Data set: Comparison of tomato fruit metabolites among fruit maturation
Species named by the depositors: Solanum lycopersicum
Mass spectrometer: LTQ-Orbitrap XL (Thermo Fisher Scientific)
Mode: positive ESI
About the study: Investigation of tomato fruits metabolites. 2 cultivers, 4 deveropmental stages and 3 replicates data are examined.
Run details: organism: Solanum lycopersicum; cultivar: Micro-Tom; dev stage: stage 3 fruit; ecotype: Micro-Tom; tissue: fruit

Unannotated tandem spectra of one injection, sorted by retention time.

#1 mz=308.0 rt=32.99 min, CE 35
265.7   2%
307.7   100%

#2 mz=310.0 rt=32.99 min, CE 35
267.7   2%
291.8   1%
309.7   100%

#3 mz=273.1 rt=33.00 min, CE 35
227.9   4%
254.8   1%
272.8   100%

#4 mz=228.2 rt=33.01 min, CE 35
210.9   1%
227.8   100%

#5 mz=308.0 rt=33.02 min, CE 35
265.7   2%
307.7   100%

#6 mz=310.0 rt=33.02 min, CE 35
267.7   2%
309.7   100%

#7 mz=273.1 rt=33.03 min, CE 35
228.0   4%
254.8   1%
272.8   100%

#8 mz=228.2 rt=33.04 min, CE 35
210.8   1%
227.9   100%

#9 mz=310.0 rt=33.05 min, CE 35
267.7   2%
291.8   1%
309.7   100%

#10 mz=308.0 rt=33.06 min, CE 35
265.7   2%
307.7   100%

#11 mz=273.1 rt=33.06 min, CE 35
228.0   4%
254.8   1%
272.8   100%

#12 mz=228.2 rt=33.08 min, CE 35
210.9   1%
227.8   100%

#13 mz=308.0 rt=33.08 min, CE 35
265.7   3%
307.7   100%

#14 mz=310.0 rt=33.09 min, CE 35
267.7   2%
309.7   100%

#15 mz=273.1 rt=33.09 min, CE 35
227.9   4%
254.8   1%
272.8   100%

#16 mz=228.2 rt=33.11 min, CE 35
210.9   1%
227.9   100%

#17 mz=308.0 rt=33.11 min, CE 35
265.7   2%
307.7   100%

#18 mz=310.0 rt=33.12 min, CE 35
267.7   2%
309.7   100%

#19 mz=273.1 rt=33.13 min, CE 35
227.9   3%
254.8   1%
272.8   100%

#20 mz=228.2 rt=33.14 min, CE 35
210.9   1%
227.9   100%

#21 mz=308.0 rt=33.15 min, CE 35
265.6   3%
289.8   1%
307.7   100%

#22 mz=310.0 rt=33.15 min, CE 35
267.7   2%
309.7   100%

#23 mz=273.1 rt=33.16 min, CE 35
227.9   4%
254.8   1%
272.8   100%

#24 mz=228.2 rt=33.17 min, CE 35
210.8   1%
227.8   100%

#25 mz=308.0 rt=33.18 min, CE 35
265.7   2%
307.7   100%

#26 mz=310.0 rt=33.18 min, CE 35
267.7   2%
309.7   100%

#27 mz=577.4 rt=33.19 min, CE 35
253.0   2%
270.9   17%
397.1   1%
415.0   100%
540.9   2%
559.0   3%
577.1   2%

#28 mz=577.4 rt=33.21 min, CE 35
252.9   2%
270.9   15%
397.0   1%
415.0   100%
541.0   2%
559.1   3%
577.0   2%

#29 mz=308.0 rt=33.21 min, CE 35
243.8   1%
244.8   1%
246.2   1%
265.7   2%
266.8   1%
279.9   1%
287.3   1%
289.8   1%
290.8   1%
307.6   100%

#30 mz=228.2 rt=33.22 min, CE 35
211.0   1%
227.9   100%

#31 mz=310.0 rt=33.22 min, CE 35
250.8   1%
264.9   1%
267.7   2%
281.8   1%
289.2   1%
291.2   1%
291.8   1%
292.8   1%
300.2   1%
309.7   100%

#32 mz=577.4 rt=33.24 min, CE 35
253.0   2%
270.9   15%
414.9   100%
541.0   2%
559.0   3%
577.0   2%

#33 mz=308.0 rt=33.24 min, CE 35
265.6   2%
307.7   100%

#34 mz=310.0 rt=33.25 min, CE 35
267.7   2%
309.7   100%

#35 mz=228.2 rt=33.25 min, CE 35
210.9   1%
227.8   100%

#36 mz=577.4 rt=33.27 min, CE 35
253.0   2%
271.0   15%
397.1   1%
415.0   100%
541.1   2%
559.0   3%

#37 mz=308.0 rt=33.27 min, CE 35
265.7   2%
307.7   100%

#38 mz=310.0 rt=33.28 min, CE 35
267.7   2%
309.7   100%

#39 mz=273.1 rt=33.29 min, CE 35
227.8   2%
254.8   1%
272.8   100%

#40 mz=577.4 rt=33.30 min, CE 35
252.9   2%
270.9   16%
397.0   1%
415.0   100%
541.0   2%
558.9   3%
577.0   2%

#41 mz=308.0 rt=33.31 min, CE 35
265.6   2%
290.0   1%
307.7   100%

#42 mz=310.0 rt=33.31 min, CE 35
267.7   2%
309.7   100%

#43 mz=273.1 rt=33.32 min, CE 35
227.9   2%
254.7   1%
272.8   100%

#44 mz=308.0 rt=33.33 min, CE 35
265.6   2%
307.7   100%

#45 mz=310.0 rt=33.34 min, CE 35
267.7   2%
309.7   100%

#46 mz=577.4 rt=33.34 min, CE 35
252.9   2%
270.9   18%
397.0   1%
415.0   100%
416.0   1%
541.1   2%
559.0   3%
560.1   1%
577.3   4%

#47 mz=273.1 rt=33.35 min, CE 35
227.9   2%
254.7   1%
272.8   100%

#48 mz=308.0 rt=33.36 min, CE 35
265.6   2%
307.7   100%

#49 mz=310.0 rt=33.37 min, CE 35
267.6   2%
309.7   100%

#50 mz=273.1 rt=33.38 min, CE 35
227.9   1%
254.7   1%
272.8   100%

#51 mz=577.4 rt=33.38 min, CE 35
253.0   2%
270.8   15%
397.1   1%
415.0   100%
416.1   2%
541.1   3%
548.9   4%
559.1   5%
560.2   2%
569.1   2%

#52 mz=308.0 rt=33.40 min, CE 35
265.6   2%
279.8   1%
307.7   100%

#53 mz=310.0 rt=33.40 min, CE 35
267.7   3%
309.7   100%

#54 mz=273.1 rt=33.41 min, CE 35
228.0   1%
254.8   1%
272.8   100%

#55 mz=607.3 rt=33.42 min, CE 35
607.1   100%

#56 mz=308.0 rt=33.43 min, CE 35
239.8   1%
246.1   1%
265.7   2%
266.8   1%
272.8   1%
279.8   1%
289.1   1%
290.0   1%
290.9   1%
307.7   100%

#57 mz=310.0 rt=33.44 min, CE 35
267.7   2%
309.7   100%

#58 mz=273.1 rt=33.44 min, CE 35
227.9   1%
254.7   1%
272.8   100%

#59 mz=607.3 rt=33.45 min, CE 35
607.0   100%

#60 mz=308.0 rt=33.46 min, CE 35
265.7   2%
289.9   1%
307.7   100%

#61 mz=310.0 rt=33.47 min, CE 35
267.7   2%
309.7   100%

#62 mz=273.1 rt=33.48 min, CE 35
227.9   1%
254.7   1%
272.9   100%

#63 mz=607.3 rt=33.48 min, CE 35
607.0   100%

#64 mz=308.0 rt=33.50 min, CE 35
265.7   3%
307.7   100%

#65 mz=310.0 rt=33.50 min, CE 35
267.7   2%
309.7   100%

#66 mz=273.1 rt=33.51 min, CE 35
227.9   1%
254.9   1%
272.8   100%

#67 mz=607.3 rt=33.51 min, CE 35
607.1   100%

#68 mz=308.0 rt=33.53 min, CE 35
265.8   2%
307.7   100%

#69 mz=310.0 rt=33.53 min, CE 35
267.7   2%
281.8   1%
309.7   100%

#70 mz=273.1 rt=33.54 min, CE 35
228.0   1%
254.7   1%
272.8   100%

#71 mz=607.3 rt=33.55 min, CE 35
607.1   100%

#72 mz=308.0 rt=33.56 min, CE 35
100.9   1%
265.1   1%
265.8   2%
266.7   1%
287.2   1%
288.2   1%
289.9   1%
290.8   1%
298.7   1%
307.7   100%

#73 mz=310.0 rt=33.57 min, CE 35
267.7   2%
291.8   1%
309.7   100%

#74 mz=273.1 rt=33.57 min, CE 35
227.9   1%
254.8   1%
272.8   100%

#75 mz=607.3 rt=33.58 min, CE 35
607.1   100%

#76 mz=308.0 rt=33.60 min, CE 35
265.7   2%
307.7   100%

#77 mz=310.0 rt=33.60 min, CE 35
267.7   2%
309.7   100%

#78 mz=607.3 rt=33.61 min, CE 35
607.0   100%

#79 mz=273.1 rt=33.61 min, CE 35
227.9   1%
254.7   1%
272.8   100%

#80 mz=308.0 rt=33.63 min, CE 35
265.6   2%
307.7   100%

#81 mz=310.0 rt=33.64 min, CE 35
252.0   1%
264.0   1%
267.7   2%
268.8   1%
273.9   1%
281.8   1%
291.1   1%
292.0   1%
298.1   1%
309.6   100%

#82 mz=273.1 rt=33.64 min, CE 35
228.0   1%
254.8   1%
272.8   100%

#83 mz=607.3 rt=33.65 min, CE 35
607.0   100%

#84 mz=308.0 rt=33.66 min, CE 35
265.6   2%
307.7   100%

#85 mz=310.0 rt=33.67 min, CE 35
267.7   2%
309.7   100%

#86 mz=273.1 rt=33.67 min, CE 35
227.9   1%
254.8   1%
272.8   100%

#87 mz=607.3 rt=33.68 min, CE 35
607.0   100%

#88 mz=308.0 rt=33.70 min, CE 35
265.6   2%
307.7   100%

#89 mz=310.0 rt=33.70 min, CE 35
267.7   2%
309.7   100%

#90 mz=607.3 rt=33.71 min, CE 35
396.0   1%
607.0   100%

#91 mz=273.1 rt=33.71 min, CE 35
227.9   1%
254.7   1%
272.8   100%

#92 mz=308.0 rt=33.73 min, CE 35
265.7   2%
307.7   100%

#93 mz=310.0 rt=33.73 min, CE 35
267.6   2%
309.7   100%

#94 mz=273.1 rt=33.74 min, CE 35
228.0   1%
254.8   1%
272.8   100%

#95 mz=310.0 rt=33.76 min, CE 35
267.7   2%
291.7   1%
309.7   100%

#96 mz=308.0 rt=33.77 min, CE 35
265.6   2%
307.7   100%

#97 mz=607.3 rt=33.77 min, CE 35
607.0   100%

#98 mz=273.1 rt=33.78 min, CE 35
254.8   1%
272.8   100%

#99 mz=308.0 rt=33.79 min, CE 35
194.9   1%
230.8   1%
246.0   1%
248.9   1%
261.8   1%
265.6   2%
266.8   1%
289.9   1%
290.7   1%
307.7   100%

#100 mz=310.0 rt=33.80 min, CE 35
267.8   2%
291.9   1%
309.7   100%

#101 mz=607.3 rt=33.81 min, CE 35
396.0   1%
607.0   100%

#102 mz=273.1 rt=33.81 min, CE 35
254.8   1%
272.8   100%

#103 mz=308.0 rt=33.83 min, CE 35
265.7   2%
307.7   100%

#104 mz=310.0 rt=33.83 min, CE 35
246.9   1%
249.9   1%
250.8   1%
263.8   1%
267.6   2%
268.7   1%
281.8   1%
291.8   1%
292.9   1%
309.6   100%

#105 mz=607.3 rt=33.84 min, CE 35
396.0   1%
607.1   100%

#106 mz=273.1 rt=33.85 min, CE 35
254.7   1%
272.8   100%

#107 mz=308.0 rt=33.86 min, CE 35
244.2   1%
265.6   2%
266.8   1%
272.8   1%
279.8   1%
280.8   1%
288.9   1%
289.8   1%
290.9   1%
307.6   100%

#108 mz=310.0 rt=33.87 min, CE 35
267.7   2%
309.7   100%

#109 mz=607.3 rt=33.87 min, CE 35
394.9   1%
607.1   100%

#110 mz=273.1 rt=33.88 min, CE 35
227.9   1%
254.8   1%
272.8   100%

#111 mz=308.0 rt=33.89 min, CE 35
265.7   2%
307.7   100%

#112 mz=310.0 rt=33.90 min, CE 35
243.9   1%
251.9   1%
267.6   2%
281.1   1%
281.8   1%
291.3   1%
292.0   1%
293.0   1%
301.0   1%
309.7   100%

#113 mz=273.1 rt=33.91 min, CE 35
254.8   1%
272.7   100%

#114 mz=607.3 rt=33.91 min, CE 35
607.1   100%

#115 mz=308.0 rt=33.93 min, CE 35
265.7   2%
307.7   100%

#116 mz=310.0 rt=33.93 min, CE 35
267.7   2%
291.9   1%
309.7   100%

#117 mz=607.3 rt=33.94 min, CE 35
607.0   100%

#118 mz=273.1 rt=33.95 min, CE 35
254.7   1%
272.8   100%
